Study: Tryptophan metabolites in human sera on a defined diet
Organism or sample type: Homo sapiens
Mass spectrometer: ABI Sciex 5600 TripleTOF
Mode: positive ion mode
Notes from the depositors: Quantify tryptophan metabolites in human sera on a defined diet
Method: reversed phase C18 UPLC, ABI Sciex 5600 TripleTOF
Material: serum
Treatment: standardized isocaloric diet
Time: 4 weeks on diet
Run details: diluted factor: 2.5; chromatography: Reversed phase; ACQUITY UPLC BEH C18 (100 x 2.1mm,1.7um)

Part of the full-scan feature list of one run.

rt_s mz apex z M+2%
39 110.018 3.5e3 - -
39 82.020 1.3e3 - -
39 53.021 1.1e3 - -
44 272.975 1.3e3 - -
44 408.968 1.0e3 - -
46 156.092 1.3e3 - -
46 463.081 9.0e2 1 -
48 327.090 1.9e3 - -
53 226.975 4.4e4 1 2
53 430.965 4.1e4 1 -
53 158.979 3.0e4 1 -
53 362.968 2.7e4 1 -
53 498.961 2.6e4 1 -
53 90.984 1.3e4 - -
53 242.952 9.8e3 - -
53 446.941 8.1e3 - -
53 378.945 6.1e3 - -
53 294.972 5.9e3 - -
53 174.955 3.0e3 - -
53 219.106 3.0e3 - -
53 106.959 2.0e3 - -
55 175.136 4.1e3 - -
55 200.061 1.5e3 1 -
55 355.098 1.2e3 1 -
55 336.054 9.5e2 1 -
58 203.073 1.3e5 1 -
58 140.081 3.1e4 - -
58 162.128 2.5e4 1 -
58 114.076 1.1e4 - -
58 104.116 7.6e3 - -
58 280.124 7.6e3 1 -
58 219.050 2.0e3 - -
58 152.046 1.5e3 - -
60 144.116 2.0e4 - -
60 116.081 1.6e4 - -
60 258.139 5.8e3 - -
60 70.070 3.9e3 - -
60 245.102 3.1e3 - -
62 72.086 1.0e4 - -
62 229.180 4.1e3 1 -
62 294.038 2.3e3 - -
62 119.100 2.1e3 - -
62 414.096 1.4e3 - -
62 166.100 1.1e3 - -
67 54.012 5.2e3 - -
69 262.158 3.6e3 - -
69 130.098 2.3e3 - -
69 276.175 1.2e3 - -
69 261.124 9.7e2 - -
71 79.027 5.1e4 1 10
71 169.053 2.1e4 1 -
71 64.002 7.9e3 - -
71 61.014 1.9e3 - -
74 182.099 3.1e4 - -
74 136.088 2.1e4 - -
74 137.058 4.4e3 1 -
74 148.056 1.8e3 - -
74 91.061 1.6e3 - -
74 95.056 1.3e3 - -
76 234.008 1.3e3 - -
85 132.114 8.1e3 1 2
85 86.103 8.0e3 1 -
85 130.061 2.7e3 1 -
85 291.104 1.9e3 1 -
104 276.176 1.5e3 1 -
104 294.189 1.4e3 1 -
106 262.043 9.5e2 - -
108 86.067 1.1e3 1 -
113 153.081 9.2e2 1 -
127 192.085 2.0e3 - -
127 209.114 2.0e3 1 -
127 162.074 1.4e3 - -
134 234.043 1.1e3 - -
138 120.091 8.1e4 1 1
138 166.102 7.5e4 1 1
138 103.063 7.4e3 - -
138 149.074 3.4e3 - -
138 131.061 3.2e3 - -
138 107.058 1.6e3 - -
147 247.157 1.0e3 - -
157 352.354 1.8e3 1 -
159 158.977 2.7e3 1 8
159 130.978 2.1e3 1 -
159 89.947 1.0e3 - -
159 117.945 9.2e2 1 -
161 96.969 2.6e3 - -
161 112.966 1.6e3 - -
161 185.100 9.7e2 - -
163 328.178 1.7e3 1 -
163 310.164 1.5e3 - -
173 87.087 1.9e3 - -
184 188.088 1.1e5 - -
184 205.117 8.4e4 - -
184 189.092 4.9e4 - -
184 146.073 1.5e4 - -
184 144.094 6.1e3 - -
191 246.197 2.9e3 - -
193 185.100 1.1e3 1 -
203 126.103 1.0e3 - -
205 352.354 2.7e3 1 4
212 181.091 1.8e3 - -
226 239.174 8.9e2 - -
230 114.101 2.0e3 - -
230 199.118 1.1e3 - -
232 239.115 9.9e2 - -
232 177.109 9.8e2 - -
237 130.978 2.3e3 1 -
237 231.145 1.9e3 - -
237 188.091 1.5e3 - -
237 352.353 1.3e3 - -
242 114.101 1.2e3 - -
242 186.077 9.6e2 1 -
246 169.103 2.2e3 - -
246 151.090 1.6e3 - -
246 123.091 1.5e3 - -
246 258.046 1.1e3 - -
246 187.115 9.5e2 - -
249 155.086 9.9e2 - -
249 137.073 9.7e2 - -
260 156.117 1.5e3 - -
260 305.192 1.1e3 - -
269 96.969 2.5e3 - -
269 89.947 9.7e2 - -
272 160.149 1.1e3 - -
276 180.118 1.6e3 1 -
276 95.093 1.1e3 - -
276 158.132 1.1e3 - -
276 141.104 9.7e2 - -
278 275.174 1.5e4 - -
288 217.130 3.5e3 - -
288 445.306 8.8e2 - -
299 209.101 2.6e3 - -
299 169.103 1.5e3 - -
299 123.092 1.0e3 - -
299 151.090 8.9e2 - -
306 187.115 4.0e3 - -
306 227.113 3.7e3 - -
313 195.102 5.3e3 1 -
315 187.116 2.8e3 - -
318 183.120 1.5e3 - -
324 209.100 2.3e3 - -
324 231.148 1.8e3 - -
324 271.145 1.2e3 - -
324 169.104 9.4e2 - -
324 123.092 8.9e2 - -
329 112.965 1.4e3 - -
334 227.152 6.7e3 1 -
334 285.164 5.0e3 1 -
334 245.166 2.6e3 - -
334 316.098 1.8e3 - -
334 169.103 1.2e3 - -
336 170.134 1.6e4 - -
336 210.132 8.3e3 - -
336 153.106 2.8e3 - -
336 188.147 2.2e3 - -
336 290.194 1.9e3 - -
336 125.107 1.8e3 - -
336 135.093 1.8e3 - -
336 107.094 9.5e2 - -
343 227.152 2.7e3 - -
352 241.131 1.4e3 - -
354 333.227 9.1e2 - -
357 158.977 3.2e3 - -
357 117.945 1.1e3 1 -
357 352.353 9.7e2 - -
361 418.243 1.9e3 - -
361 489.289 1.7e3 - -
361 289.184 1.1e3 - -
363 194.135 8.7e3 1 2
363 172.150 8.4e3 1 -
363 155.122 7.0e3 1 -
363 212.148 1.4e3 - -
366 109.110 3.8e3 1 -
366 197.138 1.1e3 - -
370 201.133 1.6e4 1 -
370 241.131 1.2e4 - -
370 186.240 1.0e3 - -
377 287.237 1.3e3 - -
382 239.115 9.7e2 - -
382 153.038 9.6e2 - -
382 217.129 9.5e2 - -
384 68.016 1.1e3 - -
386 197.140 1.6e3 - -
396 303.207 4.3e3 - -
405 299.180 3.2e3 1 -
405 173.097 1.1e3 - -
405 239.116 1.1e3 - -
405 241.169 1.0e3 - -
407 223.118 1.9e3 - -
407 153.038 1.2e3 - -
412 184.151 2.0e3 - -
416 96.969 2.2e3 - -
416 158.977 1.9e3 1 -
416 130.978 1.6e3 1 3
416 273.198 1.3e3 1 -
416 112.965 1.3e3 - -
416 239.115 9.1e2 - -
442 311.181 3.5e3 - -
442 271.184 3.3e3 - -
442 253.173 1.1e3 - -
446 313.197 2.1e4 - -
446 171.118 1.9e4 1 -
446 125.107 1.5e4 - -
446 283.081 6.4e3 - -
446 273.200 6.3e3 - -
446 169.102 4.1e3 - -
446 157.101 1.9e3 - -
446 107.094 1.8e3 - -
446 153.105 1.8e3 - -
446 143.120 1.4e3 - -
446 212.119 1.4e3 - -
446 135.092 1.3e3 - -
446 151.089 1.2e3 - -
446 195.120 1.1e3 - -
446 123.091 1.0e3 - -
446 255.185 8.8e2 - -
449 215.151 2.7e4 1 -
451 255.149 3.0e4 1 -
451 233.164 7.0e3 1 2
451 129.067 4.8e3 - -
451 327.114 3.4e3 - -
451 101.068 2.3e3 - -
451 197.138 2.0e3 - -
451 83.055 1.0e3 - -
451 362.145 8.8e2 - -
453 310.237 1.6e3 - -
458 275.132 6.7e3 - -
458 186.168 4.7e3 1 -
458 208.153 4.0e3 1 -
458 169.139 2.8e3 1 -
458 301.153 2.6e3 - -
458 300.180 8.9e2 - -
460 273.199 7.4e4 1 -
460 313.197 6.1e4 - -
460 255.187 3.8e4 - -
460 317.225 2.7e4 1 -
460 152.031 3.9e3 1 -
460 169.103 3.5e3 - -
460 123.091 1.6e3 - -
460 211.156 1.2e3 - -
460 151.090 9.9e2 - -
469 299.180 1.8e3 - -
469 259.182 1.2e3 - -
474 365.284 2.1e3 - -
474 166.103 1.3e3 - -
474 139.124 1.2e3 - -
481 299.180 1.3e3 - -
483 96.968 2.1e3 - -
483 195.119 1.2e3 - -
490 198.170 1.4e4 - -
490 238.167 6.2e3 - -
490 267.150 1.1e3 1 -
495 237.135 2.7e3 - -
495 197.138 2.2e3 - -
495 192.119 1.7e3 - -
497 287.218 1.1e3 - -
497 269.205 9.0e2 - -
501 139.123 1.2e3 - -
506 333.183 4.2e3 - -
506 325.285 9.8e2 - -
506 278.203 8.8e2 - -
511 251.153 1.2e3 - -
513 341.131 1.0e3 1 -
513 125.070 8.8e2 - -
518 190.106 3.6e3 - -
518 130.077 3.1e3 - -
518 273.200 9.3e2 - -
520 269.165 1.3e5 1 2
520 230.171 5.2e4 1 -
520 247.181 1.7e4 1 -
520 171.119 1.5e4 - -
520 300.100 7.8e3 - -
520 125.107 5.5e3 - -
520 231.174 5.3e3 - -
520 285.138 2.9e3 - -
520 211.155 2.8e3 - -
520 228.448 2.2e3 - -
520 303.109 1.7e3 - -
520 292.244 1.5e3 - -
520 268.319 1.1e3 - -
520 153.106 9.0e2 - -
522 234.172 2.4e3 1 -
522 212.187 2.0e3 - -
522 195.157 9.2e2 - -
527 185.135 1.6e3 - -
529 229.167 1.2e5 1 -
529 269.165 9.3e4 1 -
529 171.119 1.0e4 - -
529 300.100 1.0e4 - -
529 125.107 5.0e3 - -
529 303.108 1.9e3 - -
529 97.109 1.5e3 - -
529 211.155 1.5e3 - -
529 291.150 1.3e3 - -
529 341.132 1.2e3 - -
534 270.237 1.5e3 - -
536 314.268 1.7e4 - -
536 315.273 6.5e3 - -
536 96.969 2.5e3 - -
536 158.977 2.2e3 - -
536 130.978 1.5e3 1 -
536 209.136 1.0e3 - -
536 117.945 9.1e2 - -
543 200.185 1.6e4 1 -
543 222.170 1.6e4 1 -
543 183.156 6.9e3 1 -
543 165.143 2.0e3 - -
543 240.182 1.4e3 - -
543 147.130 1.3e3 - -
552 301.235 1.8e3 - -
561 212.187 2.3e4 - -
561 252.185 1.1e4 - -
561 230.200 6.2e3 - -
561 295.185 4.9e3 - -
561 194.174 2.5e3 - -
561 273.200 1.7e3 - -
561 255.188 1.0e3 - -
564 223.118 4.6e3 - -
564 201.133 1.7e3 - -
573 112.965 1.3e3 - -
573 352.287 9.0e2 - -
575 301.235 2.1e3 - -
575 292.221 1.4e3 1 -
575 238.203 1.3e3 - -
580 283.182 1.7e4 1 -
580 243.185 1.4e4 1 -
580 157.101 2.9e3 - -
580 314.116 2.3e3 - -
580 225.172 1.3e3 - -
584 287.217 7.1e3 - -
584 328.286 1.3e3 1 -
587 347.271 3.9e3 1 -
587 325.286 3.2e3 - -
589 316.284 3.4e4 - -
593 243.186 1.9e4 1 -
593 283.183 1.3e4 1 -
593 327.215 1.3e4 1 7
593 287.217 8.8e3 1 -
593 261.199 1.4e3 - -
593 229.168 1.1e3 - -
598 225.134 2.6e3 - -
598 185.136 1.8e3 1 -
603 153.142 1.3e3 - -
603 135.129 9.2e2 - -
619 327.215 5.8e3 1 -
619 295.185 2.4e3 - -
619 229.167 2.0e3 - -
619 255.187 1.9e3 1 -
619 287.217 1.2e3 - -
619 273.200 1.1e3 - -
619 350.270 1.1e3 - -
621 315.170 1.7e3 - -
621 60.048 9.0e2 - -
623 237.135 2.3e3 - -
623 215.150 1.8e3 - -
623 124.975 9.9e2 - -
626 214.202 4.3e4 1 -
626 236.187 3.8e4 1 1
626 277.071 3.6e4 - -
626 197.174 1.1e4 1 -
626 179.161 4.4e3 1 -
626 254.200 2.9e3 - -
626 161.148 2.5e3 - -
626 213.168 1.2e3 - -
628 359.278 1.0e3 - -
630 226.204 8.0e3 1 -
630 266.202 4.1e3 - -
630 244.217 2.7e3 - -
635 355.250 2.9e3 - -
639 279.188 1.2e3 - -
644 387.247 6.0e3 - -
644 342.303 5.1e3 1 -
644 274.305 1.8e3 - -
644 248.189 1.3e3 - -
649 297.199 1.5e5 - -
649 257.201 1.4e5 - -
649 275.214 1.3e5 1 -
649 258.206 7.7e4 - -
649 298.204 5.9e4 - -
649 171.118 3.1e4 - -
649 239.189 8.0e3 - -
649 125.107 7.7e3 - -
649 328.133 6.8e3 1 -
649 221.176 2.0e3 - -
649 319.185 1.7e3 - -
649 227.082 9.8e2 - -
656 324.215 2.5e3 - -
656 369.231 9.9e2 - -
658 112.965 1.0e3 - -
660 246.179 3.5e3 - -
660 341.233 3.3e3 1 -
660 342.304 2.5e3 - -
660 301.234 1.3e3 - -
665 257.203 1.9e4 1 -
665 297.201 1.8e4 - -
665 383.252 2.8e3 - -
665 373.317 9.5e2 - -
669 283.183 4.1e3 - -
669 243.185 2.0e3 - -
672 240.221 1.5e3 - -
